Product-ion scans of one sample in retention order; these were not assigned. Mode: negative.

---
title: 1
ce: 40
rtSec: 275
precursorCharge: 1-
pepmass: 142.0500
peaks:
  52.090: 785
  67.221: 1000
  92.328: 674
  120.997: 721
  140.403: 854

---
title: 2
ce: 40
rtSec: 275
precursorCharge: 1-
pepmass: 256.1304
peaks:
  128.035: 166
  144.066: 169
  217.127: 1000
  219.846: 260
  256.130: 712

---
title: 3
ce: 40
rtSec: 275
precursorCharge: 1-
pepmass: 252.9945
peaks:
  58.023: 751
  64.944: 1000
  145.009: 782
  180.926: 813

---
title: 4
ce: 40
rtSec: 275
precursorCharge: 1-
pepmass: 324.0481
peaks:
  54.004: 95
  136.850: 107
  150.043: 339
  216.049: 1000
  251.019: 101
  266.094: 428
  300.981: 250
  301.013: 113

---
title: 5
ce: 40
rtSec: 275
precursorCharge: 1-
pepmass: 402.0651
peaks:
  150.043: 399
  193.174: 196
  218.975: 1000
  266.094: 652
  301.001: 365

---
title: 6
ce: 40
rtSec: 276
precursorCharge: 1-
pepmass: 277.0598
peaks:
  62.408: 208
  68.814: 83
  73.677: 94
  88.556: 88
  118.662: 89
  121.229: 99
  161.645: 100
  193.053: 85
  196.731: 94
  214.905: 1000
  214.931: 282

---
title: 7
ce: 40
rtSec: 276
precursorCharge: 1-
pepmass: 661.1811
peaks:
  138.978: 545
  142.039: 491
  151.164: 563
  300.975: 683
  301.008: 1000
  586.794: 585
  620.749: 529

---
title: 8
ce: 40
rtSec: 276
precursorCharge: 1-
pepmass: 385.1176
peaks:
  112.984: 1000
  135.032: 423
  248.966: 197
  300.991: 716

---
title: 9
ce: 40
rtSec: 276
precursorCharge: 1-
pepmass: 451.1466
peaks:
  71.072: 524
  73.906: 443
  88.906: 437
  116.153: 517
  170.924: 499
  300.977: 1000
  436.531: 544

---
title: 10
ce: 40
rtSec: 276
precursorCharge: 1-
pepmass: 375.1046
peaks:
  73.908: 66
  91.873: 51
  102.957: 83
  111.019: 104
  139.961: 64
  190.933: 57
  214.188: 1000
  214.796: 63
  238.933: 64
  301.004: 248
  375.104: 292

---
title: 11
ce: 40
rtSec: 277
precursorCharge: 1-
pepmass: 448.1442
peaks:
  116.070: 290
  198.848: 353
  209.823: 321
  214.135: 303
  214.172: 1000
  214.221: 382
  214.265: 309
  277.163: 368
  300.980: 406
  332.905: 302
  390.910: 288
  431.812: 276

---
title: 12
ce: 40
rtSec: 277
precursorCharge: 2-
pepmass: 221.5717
peaks:
  51.880: 113
  59.013: 158
  62.374: 184
  92.995: 187
  95.142: 132
  103.920: 153
  115.712: 119
  137.024: 128
  142.859: 124
  153.016: 1000
  154.993: 196
  165.211: 128
  174.920: 326
  192.929: 776
  194.088: 136
  206.024: 220
  217.754: 853
  250.931: 141
  262.605: 135
  300.996: 251

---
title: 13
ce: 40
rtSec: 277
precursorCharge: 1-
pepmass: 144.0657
peaks:
  62.402: 1000
  84.067: 604
  88.082: 655
  111.654: 583

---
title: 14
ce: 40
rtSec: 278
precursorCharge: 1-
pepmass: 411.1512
peaks:
  79.957: 51
  95.952: 42
  96.959: 1000
  138.971: 46
  214.986: 161
  225.010: 38
  241.003: 184

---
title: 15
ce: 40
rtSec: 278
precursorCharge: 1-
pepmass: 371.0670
peaks:
  135.030: 1000
  214.955: 174
  214.994: 395
  299.047: 175
  300.984: 150

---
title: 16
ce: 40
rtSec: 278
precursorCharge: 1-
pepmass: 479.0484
peaks:
  96.959: 182
  215.897: 1000
  241.006: 114
  300.991: 304
  317.163: 115
  411.066: 304

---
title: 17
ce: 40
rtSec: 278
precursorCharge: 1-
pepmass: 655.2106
peaks:
  55.015: 243
  56.033: 316
  69.039: 235
  76.087: 250
  300.993: 1000
  366.734: 282

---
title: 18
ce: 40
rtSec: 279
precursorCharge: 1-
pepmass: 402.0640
peaks:
  92.052: 333
  150.042: 501
  266.091: 1000
  301.000: 938
  334.080: 467

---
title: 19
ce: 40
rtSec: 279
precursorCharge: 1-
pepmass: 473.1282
peaks:
  51.900: 134
  175.226: 124
  177.021: 190
  177.185: 130
  179.055: 152
  216.819: 276
  216.845: 1000
  287.005: 164
  300.991: 268

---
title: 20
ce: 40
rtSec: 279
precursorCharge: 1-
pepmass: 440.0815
peaks:
  85.029: 114
  122.025: 130
  147.822: 98
  200.798: 94
  213.990: 1000
  214.017: 467
  214.763: 83
  249.065: 191
  260.302: 86
  300.986: 383
  372.096: 195

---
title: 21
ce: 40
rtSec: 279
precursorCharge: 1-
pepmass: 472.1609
peaks:
  160.041: 240
  239.013: 205
  300.966: 244
  301.000: 534
  472.155: 1000

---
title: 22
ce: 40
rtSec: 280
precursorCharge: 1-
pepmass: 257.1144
peaks:
  85.022: 41
  109.018: 40
  111.018: 42
  122.970: 165
  124.039: 304
  125.036: 188
  128.036: 63
  132.993: 42
  138.964: 309
  142.050: 53
  152.998: 52
  154.960: 129
  166.029: 52
  166.959: 288
  167.046: 316
  182.954: 479
  189.078: 47
  190.139: 42
  210.949: 1000
  213.849: 180
  213.875: 577
  214.073: 81
  228.960: 334
  257.112: 80

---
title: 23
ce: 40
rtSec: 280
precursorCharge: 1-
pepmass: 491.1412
peaks:
  50.982: 429
  71.013: 477
  167.036: 838
  300.984: 736
  491.144: 1000

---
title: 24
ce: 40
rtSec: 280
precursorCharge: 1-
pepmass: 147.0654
peaks:
  61.981: 457
  62.418: 1000
  68.867: 430
  78.487: 478
  118.966: 614
  122.209: 478
  145.223: 549

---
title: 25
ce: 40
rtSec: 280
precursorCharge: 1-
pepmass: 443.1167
peaks:
  50.039: 72
  124.880: 71
  150.917: 72
  162.033: 97
  214.968: 1000
  301.004: 246
  439.835: 79

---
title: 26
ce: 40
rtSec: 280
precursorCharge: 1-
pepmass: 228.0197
peaks:
  57.984: 62
  131.985: 125
  148.026: 106
  159.980: 112
  200.026: 91
  214.216: 1000
  214.242: 177
  228.019: 653

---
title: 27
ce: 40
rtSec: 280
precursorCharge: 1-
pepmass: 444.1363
peaks:
  53.897: 251
  108.885: 244
  133.016: 285
  150.042: 591
  202.942: 265
  214.135: 249
  214.169: 258
  214.218: 1000
  214.268: 323
  336.361: 250
  339.416: 232
  396.421: 237

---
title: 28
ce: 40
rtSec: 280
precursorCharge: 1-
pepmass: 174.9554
peaks:
  118.965: 330
  146.960: 1000
  174.955: 153

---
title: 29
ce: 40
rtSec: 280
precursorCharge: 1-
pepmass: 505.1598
peaks:
  59.013: 824
  71.013: 803
  81.030: 376
  85.029: 392
  89.024: 1000
  101.024: 585
  159.184: 393
  179.058: 988
  232.830: 398
  343.109: 518
  419.898: 473

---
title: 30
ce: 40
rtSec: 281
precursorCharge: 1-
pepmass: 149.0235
peaks:
  57.128: 354
  60.325: 363
  62.449: 1000
  77.065: 448
  101.879: 412
  146.606: 524

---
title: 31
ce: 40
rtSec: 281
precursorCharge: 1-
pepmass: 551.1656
peaks:
  141.910: 448
  237.174: 448
  246.145: 422
  300.972: 924
  301.012: 846
  505.168: 1000
  507.822: 518

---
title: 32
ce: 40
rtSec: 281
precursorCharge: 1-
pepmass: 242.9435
peaks:
  87.008: 317
  93.034: 50
  111.045: 39
  118.965: 168
  137.025: 43
  146.960: 706
  174.955: 1000

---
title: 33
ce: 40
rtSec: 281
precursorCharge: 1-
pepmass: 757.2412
peaks:
  53.963: 136
  159.082: 244
  161.002: 165
  270.103: 168
  300.984: 1000
  684.753: 166
  710.141: 340

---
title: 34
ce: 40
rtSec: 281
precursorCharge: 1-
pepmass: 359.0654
peaks:
  59.013: 229
  89.024: 245
  89.956: 175
  96.959: 1000
  124.040: 231
  139.180: 203
  215.048: 242
  215.134: 677
  215.178: 317
  257.080: 373
  259.017: 681
  300.998: 316
  359.070: 897

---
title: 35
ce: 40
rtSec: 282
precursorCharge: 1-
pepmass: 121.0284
peaks:
  52.545: 49
  62.377: 78
  69.813: 56
  80.835: 52
  121.028: 1000

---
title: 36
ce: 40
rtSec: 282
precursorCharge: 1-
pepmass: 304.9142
peaks:
  118.966: 126
  125.025: 86
  146.960: 649
  174.955: 1000
  301.000: 165
  304.918: 126

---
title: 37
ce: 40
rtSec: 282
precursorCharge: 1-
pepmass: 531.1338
peaks:
  59.013: 981
  64.082: 546
  71.013: 738
  76.086: 666
  89.024: 776
  301.003: 789
  463.150: 1000

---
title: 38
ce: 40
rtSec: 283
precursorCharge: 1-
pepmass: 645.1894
peaks:
  59.041: 257
  71.013: 574
  85.028: 296
  125.874: 264
  217.755: 251
  301.000: 339
  453.061: 284
  645.197: 1000

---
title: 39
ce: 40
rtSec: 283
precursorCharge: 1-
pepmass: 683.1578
peaks:
  138.873: 88
  214.812: 1000
  214.837: 199
  300.982: 302
  562.985: 98

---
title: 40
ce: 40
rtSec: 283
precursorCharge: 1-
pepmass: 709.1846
peaks:
  244.851: 694
  250.894: 629
  300.971: 1000
  301.032: 814
  416.383: 760

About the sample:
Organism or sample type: Triticum aestivum
MS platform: Thermo Q Exactive HF-X Orbitrap
Preparation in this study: Grains (100 mg) ground in liquid nitrogen, extracted with 80% methanol, diluted to 53% methanol. Hypersil Gold C18 column, 12-min gradient, Q Exactive HF-X, positive and negative polarity.
Method: negative polarity, C18
Extract: 80% methanol
Material: grain
Strain: Zhoumai 22
Sample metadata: cultivar: ZM22
Project: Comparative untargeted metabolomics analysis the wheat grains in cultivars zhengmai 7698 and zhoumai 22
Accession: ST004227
